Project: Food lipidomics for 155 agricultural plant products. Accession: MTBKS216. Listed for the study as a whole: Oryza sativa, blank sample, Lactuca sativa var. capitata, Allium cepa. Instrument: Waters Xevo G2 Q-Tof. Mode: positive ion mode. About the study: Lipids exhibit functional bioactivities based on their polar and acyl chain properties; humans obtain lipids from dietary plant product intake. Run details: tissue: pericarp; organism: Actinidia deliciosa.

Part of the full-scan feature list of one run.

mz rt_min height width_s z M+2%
806.567 3.89 4.8e3 14 1 -
431.374 3.89 2.0e3 9 - -
958.646 3.93 7.5e4 5 1 19
445.367 3.93 2.5e3 12 - -
551.504 3.96 6.3e3 9 - -
505.424 3.96 2.4e3 11 - -
756.551 3.99 3.4e5 7 1 13
714.505 3.99 8.0e4 7 1 10
794.574 3.99 2.6e4 6 1 16
795.575 3.99 1.2e4 11 1 4
814.601 3.99 3.4e3 9 - -
573.486 3.99 1.5e3 7 1 -
782.566 4.02 2.1e5 10 1 14
577.517 4.02 9.7e3 9 1 -
766.558 4.02 8.8e3 5 - -
749.528 4.02 4.8e3 5 - -
750.541 4.02 2.3e3 5 - -
1538.113 4.02 2.2e3 7 - -
744.554 4.02 1.6e3 11 - -
946.640 4.02 1.2e3 5 - -
740.520 4.05 4.6e4 7 1 10
934.645 4.05 6.4e3 6 1 12
840.617 4.05 2.1e3 9 - -
407.350 4.08 3.1e4 6 - -
732.552 4.11 6.7e3 9 1 12
395.349 4.14 1.4e3 4 - -
411.361 4.15 1.6e4 5 - -
808.582 4.15 6.0e3 10 1 17
417.366 4.15 2.4e3 3 - -
812.582 4.15 1.8e3 4 - -
713.495 4.15 1.1e3 19 - -
770.568 4.18 1.6e4 7 1 -
728.520 4.18 3.3e3 6 - -
758.566 4.21 1.7e5 9 1 13
796.588 4.21 5.7e4 6 1 3
716.519 4.21 5.6e4 7 1 11
960.660 4.21 2.1e4 6 1 -
816.618 4.21 2.0e3 12 1 -
799.602 4.21 1.8e3 10 - -
413.377 4.28 2.1e4 7 - -
